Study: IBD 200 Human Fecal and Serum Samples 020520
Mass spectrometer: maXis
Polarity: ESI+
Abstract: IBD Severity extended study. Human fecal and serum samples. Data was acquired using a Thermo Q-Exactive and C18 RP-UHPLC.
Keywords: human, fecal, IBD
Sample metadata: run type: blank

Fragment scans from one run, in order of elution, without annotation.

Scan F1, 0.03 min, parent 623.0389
(289.9423, 5)
(331.9518, 10)
(351.9572, 4)
(393.9707, 12)
(395.9705, 4)
(413.9748, 8)
(415.9751, 11)
(455.9890, 10)
(456.9899, 3)
(457.9881, 4)
(475.9931, 14)
(477.9877, 28)
(478.9914, 4)
(540.0063, 71)
(541.0100, 8)
(558.0179, 27)
(623.0319, 100)

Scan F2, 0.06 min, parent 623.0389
(125.9901, 5)
(289.9420, 4)
(290.0078, 4)
(331.9522, 7)
(333.9481, 4)
(351.9586, 8)
(353.9542, 4)
(393.9709, 15)
(413.9723, 7)
(415.9745, 10)
(455.9861, 16)
(457.9779, 4)
(475.9927, 15)
(477.9870, 27)
(540.0047, 88)
(541.0090, 9)
(558.0169, 26)
(623.0323, 100)

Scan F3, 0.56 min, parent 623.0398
(125.9926, 4)
(290.9280, 5)
(291.9406, 3)
(311.9473, 5)
(331.9512, 8)
(351.9601, 6)
(373.9623, 6)
(393.9696, 13)
(395.9677, 4)
(413.9766, 8)
(415.9759, 9)
(455.9890, 16)
(457.9863, 7)
(475.9951, 20)
(476.9975, 4)
(477.9910, 30)
(540.0067, 87)
(541.0098, 10)
(558.0190, 21)
(623.0325, 100)

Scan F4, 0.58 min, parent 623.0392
(289.9398, 3)
(291.9411, 3)
(331.9547, 9)
(351.9632, 5)
(353.9549, 3)
(393.9711, 12)
(413.9751, 11)
(415.9712, 11)
(455.9904, 10)
(457.9788, 5)
(475.9944, 12)
(477.9908, 21)
(478.9953, 3)
(540.0069, 64)
(541.0096, 8)
(558.0172, 19)
(623.0323, 100)

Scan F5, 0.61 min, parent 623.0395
(269.9381, 5)
(290.9287, 6)
(291.9372, 6)
(331.9565, 8)
(351.9626, 4)
(393.9703, 9)
(413.9777, 14)
(415.9702, 10)
(455.9871, 12)
(475.9926, 22)
(477.9900, 24)
(478.9955, 5)
(540.0059, 89)
(541.0115, 9)
(558.0142, 25)
(623.0310, 100)

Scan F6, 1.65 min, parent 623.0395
(125.9899, 4)
(331.9564, 6)
(353.9563, 4)
(371.9688, 5)
(393.9686, 11)
(413.9778, 15)
(415.9728, 6)
(455.9867, 11)
(457.9809, 4)
(475.9905, 13)
(477.9886, 26)
(478.9884, 5)
(540.0043, 70)
(541.0076, 8)
(558.0163, 21)
(623.0316, 100)

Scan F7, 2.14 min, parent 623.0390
(289.9372, 4)
(291.9419, 5)
(331.9535, 8)
(351.9630, 7)
(353.9548, 6)
(393.9689, 19)
(413.9753, 9)
(415.9709, 11)
(455.9844, 11)
(457.9792, 5)
(475.9924, 18)
(477.9912, 32)
(478.9901, 7)
(540.0060, 90)
(541.0112, 9)
(558.0163, 33)
(559.0195, 5)
(602.0282, 4)
(623.0309, 100)

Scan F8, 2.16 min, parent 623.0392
(269.9355, 4)
(289.9413, 7)
(331.9525, 8)
(351.9623, 4)
(352.9447, 4)
(353.9591, 5)
(393.9712, 16)
(413.9790, 13)
(415.9705, 9)
(455.9861, 18)
(457.9820, 6)
(475.9943, 14)
(477.9897, 34)
(540.0051, 79)
(541.0085, 8)
(558.0172, 33)
(623.0311, 100)

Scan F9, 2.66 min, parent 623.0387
(125.9915, 5)
(331.9510, 9)
(333.9473, 5)
(351.9589, 4)
(353.9507, 5)
(393.9720, 14)
(395.9666, 5)
(413.9805, 12)
(415.9703, 13)
(455.9880, 12)
(475.9890, 13)
(477.9901, 33)
(478.9888, 5)
(540.0074, 83)
(541.0065, 11)
(558.0182, 25)
(559.0191, 5)
(623.0311, 100)

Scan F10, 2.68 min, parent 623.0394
(269.9383, 5)
(289.9429, 5)
(309.9515, 5)
(311.9466, 4)
(329.9550, 5)
(331.9519, 9)
(333.9538, 4)
(351.9646, 5)
(393.9727, 12)
(413.9764, 20)
(415.9712, 7)
(416.9626, 4)
(455.9875, 15)
(457.9808, 6)
(475.9923, 22)
(477.9887, 27)
(540.0054, 92)
(541.0091, 9)
(558.0163, 26)
(559.0251, 4)
(623.0334, 100)

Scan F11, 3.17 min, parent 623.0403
(289.9432, 4)
(291.9384, 4)
(331.9551, 6)
(351.9588, 6)
(393.9716, 10)
(413.9773, 8)
(415.9729, 11)
(455.9901, 15)
(475.9928, 16)
(477.9885, 26)
(540.0046, 85)
(541.0090, 11)
(558.0202, 25)
(623.0313, 100)

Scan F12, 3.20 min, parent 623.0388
(248.9169, 4)
(289.9441, 6)
(331.9537, 16)
(351.9594, 5)
(393.9712, 12)
(413.9723, 9)
(415.9735, 6)
(455.9885, 15)
(457.9879, 5)
(475.9907, 18)
(477.9886, 28)
(478.9932, 5)
(540.0061, 87)
(541.0070, 8)
(558.0172, 26)
(623.0327, 100)

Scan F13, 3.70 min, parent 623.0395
(287.9455, 4)
(289.9414, 4)
(331.9564, 9)
(351.9657, 5)
(353.9548, 5)
(373.9664, 5)
(393.9692, 15)
(394.9700, 3)
(413.9802, 11)
(415.9706, 10)
(455.9909, 16)
(457.9807, 6)
(475.9911, 18)
(477.9894, 39)
(478.9883, 4)
(540.0079, 87)
(541.0073, 12)
(558.0152, 35)
(623.0311, 100)

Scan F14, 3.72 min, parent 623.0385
(289.9402, 7)
(331.9552, 8)
(333.9493, 4)
(351.9622, 4)
(353.9525, 3)
(373.9623, 3)
(393.9701, 15)
(413.9744, 6)
(415.9728, 10)
(455.9903, 11)
(457.9852, 7)
(475.9942, 17)
(477.9875, 28)
(479.0003, 4)
(540.0064, 69)
(541.0062, 7)
(558.0164, 24)
(623.0332, 100)

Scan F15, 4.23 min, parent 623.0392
(125.9922, 5)
(289.9418, 4)
(290.9308, 5)
(311.9465, 4)
(331.9555, 13)
(351.9624, 6)
(373.9621, 4)
(391.9772, 5)
(393.9701, 17)
(395.9602, 4)
(413.9763, 11)
(415.9689, 13)
(455.9874, 10)
(457.9898, 5)
(475.9928, 20)
(477.9917, 40)
(478.9896, 5)
(540.0062, 81)
(541.0081, 14)
(558.0167, 26)
(559.0155, 6)
(623.0313, 100)

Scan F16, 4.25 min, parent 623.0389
(269.9355, 7)
(289.9432, 6)
(329.9584, 5)
(331.9542, 7)
(351.9599, 9)
(373.9628, 5)
(393.9698, 16)
(413.9767, 9)
(415.9725, 11)
(455.9901, 14)
(457.9782, 5)
(475.9905, 19)
(477.9905, 32)
(540.0054, 82)
(541.0121, 10)
(558.0158, 23)
(623.0314, 100)

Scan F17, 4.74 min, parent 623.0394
(125.9906, 4)
(331.9503, 7)
(351.9626, 9)
(393.9706, 19)
(395.9641, 4)
(413.9763, 11)
(415.9744, 9)
(455.9879, 13)
(457.9846, 4)
(475.9983, 15)
(477.9884, 31)
(540.0080, 93)
(541.0058, 10)
(558.0160, 26)
(623.0312, 100)

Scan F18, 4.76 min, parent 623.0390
(269.9376, 4)
(289.9430, 4)
(291.9410, 4)
(331.9537, 5)
(351.9604, 6)
(353.9582, 4)
(393.9709, 14)
(413.9747, 8)
(415.9737, 10)
(455.9872, 11)
(457.9850, 5)
(475.9931, 14)
(477.9898, 31)
(478.9830, 4)
(540.0071, 71)
(541.0102, 11)
(558.0200, 24)
(623.0313, 100)

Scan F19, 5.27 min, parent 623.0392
(289.9430, 6)
(290.9271, 4)
(291.9410, 4)
(331.9528, 6)
(393.9728, 13)
(413.9774, 9)
(415.9726, 8)
(455.9886, 16)
(457.9817, 7)
(475.9908, 16)
(477.9910, 22)
(478.9945, 6)
(540.0052, 75)
(541.0103, 9)
(558.0159, 26)
(623.0325, 100)

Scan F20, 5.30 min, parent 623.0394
(289.9421, 4)
(329.9639, 4)
(331.9510, 7)
(351.9620, 6)
(353.9578, 4)
(393.9730, 12)
(395.9653, 3)
(413.9759, 5)
(415.9756, 8)
(455.9868, 14)
(475.9937, 12)
(477.9892, 29)
(540.0063, 71)
(541.0077, 11)
(558.0151, 22)
(623.0314, 100)

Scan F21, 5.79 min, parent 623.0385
(289.9451, 7)
(331.9585, 10)
(351.9583, 5)
(353.9554, 4)
(393.9669, 12)
(395.9616, 5)
(413.9745, 16)
(415.9716, 14)
(455.9881, 25)
(457.9824, 9)
(475.9950, 23)
(477.9881, 31)
(540.0067, 99)
(541.0123, 9)
(558.0184, 36)
(559.0164, 4)
(623.0317, 100)

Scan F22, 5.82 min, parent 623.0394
(267.9452, 4)
(289.9425, 7)
(331.9510, 10)
(333.9527, 4)
(351.9589, 5)
(393.9709, 21)
(413.9814, 8)
(415.9738, 7)
(455.9852, 12)
(457.9799, 4)
(475.9962, 15)
(477.9880, 33)
(540.0058, 88)
(541.0088, 17)
(558.0143, 31)
(602.0165, 4)
(623.0328, 100)

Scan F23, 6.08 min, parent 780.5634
(99.9885, 6)
(146.9831, 10)
(157.0800, 4)
(184.0733, 100)
(575.5124, 4)
(597.4955, 4)
(598.4949, 4)
(721.4794, 10)
(722.4846, 4)
(780.5526, 13)

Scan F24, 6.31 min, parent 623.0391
(125.9906, 4)
(289.9432, 4)
(309.9522, 4)
(331.9571, 9)
(333.9535, 4)
(351.9618, 6)
(353.9546, 5)
(373.9638, 4)
(393.9713, 18)
(413.9765, 12)
(415.9718, 6)
(455.9877, 15)
(475.9942, 17)
(477.9917, 26)
(540.0072, 87)
(541.0034, 11)
(558.0162, 30)
(623.0339, 100)

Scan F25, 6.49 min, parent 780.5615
(86.0954, 4)
(184.0732, 100)
(185.0701, 3)
(575.5051, 4)
(597.4820, 11)
(598.4980, 3)
(622.0292, 2)
(721.4816, 5)
(722.4763, 4)
(780.5536, 6)

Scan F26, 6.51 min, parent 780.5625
(86.0951, 2)
(146.9821, 14)
(184.0738, 100)
(185.0759, 4)
(575.5164, 3)
(597.4858, 6)
(598.4908, 3)
(599.5035, 2)
(721.4896, 6)
(722.4735, 3)
(780.5582, 11)

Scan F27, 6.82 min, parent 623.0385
(289.9447, 6)
(291.9422, 4)
(331.9526, 10)
(333.9481, 4)
(351.9607, 7)
(393.9675, 18)
(395.9602, 4)
(413.9749, 10)
(415.9737, 11)
(455.9884, 13)
(457.9831, 4)
(475.9941, 17)
(477.9903, 22)
(478.9895, 4)
(540.0061, 78)
(541.0081, 10)
(558.0138, 25)
(623.0322, 100)

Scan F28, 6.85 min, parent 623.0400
(125.9893, 5)
(289.9452, 5)
(292.9173, 4)
(331.9536, 4)
(393.9693, 9)
(395.9660, 4)
(413.9715, 5)
(415.9722, 8)
(455.9851, 13)
(475.9932, 14)
(477.9902, 29)
(478.9858, 4)
(540.0050, 75)
(541.0104, 12)
(558.0181, 29)
(559.0180, 4)
(623.0320, 100)

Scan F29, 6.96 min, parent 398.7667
(86.0971, 20)
(124.9995, 11)
(163.0147, 8)
(165.1627, 5)
(239.2375, 4)
(313.2026, 9)
(319.1935, 85)
(320.2014, 20)
(321.2116, 9)
(331.2101, 9)
(337.2047, 100)
(338.2071, 16)
(339.2180, 14)
(355.2209, 11)
(373.0457, 5)
(392.2905, 4)

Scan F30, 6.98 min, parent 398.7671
(86.0972, 17)
(125.0008, 4)
(131.0013, 4)
(163.0154, 17)
(165.0278, 3)
(166.0640, 4)
(239.2357, 5)
(264.2691, 3)
(271.1458, 4)
(295.1927, 4)
(313.2072, 4)
(314.2085, 3)
(319.1947, 51)
(320.1959, 12)
(321.2106, 7)
(331.2161, 5)
(337.2065, 100)
(338.2056, 13)
(339.2174, 8)
(341.2230, 4)

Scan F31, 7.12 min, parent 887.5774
(85.1024, 5)
(267.2696, 6)
(269.2281, 4)
(283.0174, 4)
(287.2386, 3)
(341.3058, 39)
(342.3082, 6)
(361.2945, 3)
(627.5324, 100)
(628.4363, 3)
(628.5372, 53)
(629.5345, 7)
(629.5661, 7)
(806.5725, 4)
(885.5585, 5)

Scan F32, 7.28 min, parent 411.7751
(86.0964, 16)
(124.9998, 5)
(162.9460, 5)
(163.0152, 18)
(164.0169, 4)
(184.0778, 6)
(229.0881, 4)
(240.0300, 5)
(284.1463, 5)
(295.1964, 5)
(305.1723, 4)
(313.2024, 5)
(319.1960, 24)
(321.2173, 6)
(321.3515, 4)
(331.2173, 5)
(337.2034, 25)
(338.2071, 6)
(339.2099, 5)
(345.2105, 100)
(346.2149, 27)
(347.2069, 6)
(357.2318, 5)
(363.2196, 26)
(364.2214, 10)
(365.2214, 5)
(381.2170, 4)
(387.4218, 4)

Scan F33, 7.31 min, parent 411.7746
(86.0978, 20)
(97.1003, 4)
(125.0010, 5)
(163.0134, 8)
(166.0591, 5)
(181.0257, 6)
(184.0771, 5)
(224.1088, 5)
(295.1907, 7)
(319.1966, 21)
(320.1952, 9)
(321.2126, 8)
(331.2142, 5)
(337.2036, 31)
(338.2081, 6)
(339.2279, 8)
(345.2102, 100)
(346.2188, 12)
(349.2104, 7)
(355.2189, 6)
(356.2340, 3)
(363.2227, 21)
(364.2237, 4)
(367.2164, 4)

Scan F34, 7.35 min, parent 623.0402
(125.9912, 4)
(331.9518, 6)
(351.9602, 4)
(393.9714, 9)
(413.9763, 10)
(415.9684, 8)
(455.9902, 16)
(457.9836, 4)
(475.9957, 13)
(477.9893, 29)
(478.9749, 4)
(540.0071, 73)
(541.0109, 14)
(558.0201, 22)
(623.0325, 100)

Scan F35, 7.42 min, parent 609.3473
(609.3395, 100)

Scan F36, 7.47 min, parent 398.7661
(86.0967, 13)
(109.1004, 4)
(124.9992, 8)
(163.0159, 17)
(194.9332, 5)
(283.2596, 4)
(295.1938, 4)
(313.2085, 6)
(319.1940, 87)
(320.2006, 11)
(321.2067, 11)
(331.2223, 10)
(337.2052, 100)
(338.2085, 24)
(339.2227, 15)
(346.2363, 4)
(355.2169, 10)
(390.2936, 5)

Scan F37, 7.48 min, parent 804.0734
(86.1011, 8)
(184.0736, 44)
(423.2397, 9)
(623.5101, 8)
(747.4882, 100)
(748.4991, 21)
(801.6848, 11)
(804.0635, 20)

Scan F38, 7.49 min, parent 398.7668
(86.0967, 17)
(95.0879, 6)
(125.0002, 7)
(162.9458, 9)
(163.0159, 27)
(184.0766, 6)
(262.9233, 4)
(295.1936, 16)
(313.2030, 12)
(314.2214, 4)
(319.1924, 57)
(320.1988, 14)
(321.2097, 11)
(331.2097, 3)
(337.2048, 100)
(338.2097, 26)
(339.2212, 9)
(340.2229, 4)
(341.1962, 6)
(355.2047, 5)
(357.2206, 6)
(390.2773, 5)

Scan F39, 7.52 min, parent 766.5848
(82.9421, 7)
(184.0741, 100)
(185.0764, 17)
(186.0766, 8)
(758.5676, 5)

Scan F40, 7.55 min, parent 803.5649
(86.0955, 14)
(146.9791, 14)
(184.0723, 54)
(623.5103, 14)
(747.4966, 100)
(748.5021, 33)
(801.6312, 21)
(801.6751, 15)
(803.5750, 14)

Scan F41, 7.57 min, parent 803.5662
(86.0975, 22)
(184.0744, 67)
(623.4958, 22)
(624.5204, 14)
(747.4933, 100)
(748.4886, 46)
(800.6590, 14)
(801.6177, 22)
(801.6732, 15)

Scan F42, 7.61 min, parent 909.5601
(283.0186, 100)
(284.0233, 4)
(341.3071, 3)
(550.8322, 3)
(627.5293, 10)
(628.5287, 4)
(629.5369, 3)
(649.5176, 25)
(650.5176, 15)
(651.5198, 4)
(651.5710, 4)
(667.5298, 5)
(721.4692, 4)
(780.5552, 3)
(781.5391, 4)
(782.5712, 3)
(909.5494, 48)

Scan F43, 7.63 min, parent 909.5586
(283.0188, 100)
(284.0208, 6)
(285.0246, 4)
(341.3138, 4)
(627.5412, 15)
(628.5420, 6)
(629.5471, 3)
(649.5165, 22)
(650.5153, 15)
(651.5444, 3)
(652.5263, 3)
(780.5389, 4)
(781.5480, 4)
(806.5490, 4)
(807.5659, 5)
(909.5463, 53)

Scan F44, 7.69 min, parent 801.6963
(86.0943, 7)
(146.9810, 41)
(181.0778, 5)
(184.0735, 100)
(185.0782, 17)
(478.3323, 21)
(502.3465, 6)
(504.3640, 5)
(558.5594, 5)
(601.5220, 37)
(602.5258, 9)
(623.5024, 69)
(624.5040, 11)
(747.4935, 64)
(748.4932, 20)

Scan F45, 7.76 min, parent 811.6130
(184.0732, 100)
(185.0768, 4)
(748.5052, 2)
(749.5008, 3)
(807.5716, 21)
(808.5837, 17)
(809.5908, 9)
(809.6503, 4)

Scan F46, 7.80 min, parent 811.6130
(184.0730, 100)
(185.0766, 7)
(748.4951, 3)
(748.5424, 2)
(749.5039, 3)
(753.5829, 3)
(807.5706, 25)
(808.5807, 24)
(809.5891, 10)
(811.6037, 21)

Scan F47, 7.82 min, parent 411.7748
(86.0965, 27)
(95.0858, 3)
(125.0002, 7)
(162.9468, 7)
(163.0156, 6)
(166.0614, 3)
(180.9609, 3)
(181.0204, 2)
(254.1137, 3)
(313.2064, 4)
(314.2061, 7)
(319.1942, 17)
(320.1998, 8)
(321.2165, 4)
(331.2240, 4)
(337.2059, 21)
(338.2033, 4)
(339.2185, 9)
(343.1584, 3)
(343.1995, 4)
(345.2110, 100)
(346.2135, 28)
(347.2050, 3)
(362.2683, 3)
(363.2204, 17)
(364.2278, 5)
(386.2414, 4)

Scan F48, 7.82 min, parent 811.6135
(184.0730, 100)
(185.0774, 6)
(748.5005, 3)
(807.5753, 23)
(808.5792, 23)
(809.5956, 10)
(809.6509, 4)
(811.6063, 20)

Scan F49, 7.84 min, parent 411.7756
(86.0958, 18)
(124.9919, 4)
(162.9491, 4)
(163.0133, 12)
(180.9560, 10)
(181.0240, 4)
(184.0759, 9)
(313.2061, 4)
(319.1931, 24)
(320.2014, 6)
(321.2041, 6)
(323.2196, 5)
(331.2195, 3)
(337.2080, 17)
(338.2086, 7)
(339.2199, 10)
(343.1935, 5)
(345.2099, 100)
(346.2114, 37)
(355.2163, 5)
(363.2211, 40)
(364.2238, 12)
(365.2298, 3)

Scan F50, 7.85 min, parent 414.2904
(86.0970, 8)
(107.0871, 4)
(124.9996, 8)
(158.1531, 3)
(163.0171, 8)
(164.0166, 4)
(181.0256, 4)
(198.9678, 4)
(295.1967, 4)
(299.1876, 5)
(311.2678, 3)
(313.2017, 7)
(319.1895, 12)
(321.2104, 9)
(331.2074, 4)
(337.2059, 21)
(338.2182, 4)
(339.2206, 9)
(340.2271, 3)
(343.1994, 3)
(345.2096, 100)
(346.2141, 28)
(347.2101, 5)
(349.2018, 4)
(363.2225, 35)
(364.2257, 10)
(394.2980, 4)

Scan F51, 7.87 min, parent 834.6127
(80.9474, 3)
(86.0958, 6)
(146.9813, 12)
(184.0728, 100)
(185.0762, 9)
(478.3368, 4)
(502.3315, 4)
(552.2543, 3)
(576.2513, 3)
(577.5206, 7)
(578.5268, 2)
(597.4877, 3)
(649.5212, 9)
(650.5175, 3)
(651.5693, 4)
(721.4693, 6)
(771.5010, 2)
(773.5063, 8)
(774.5184, 3)
(774.5845, 5)
(775.5228, 3)
(777.5884, 3)
(780.5473, 11)
(781.5416, 3)
(806.5643, 3)
(832.5213, 3)
(832.5887, 11)
(834.6010, 14)
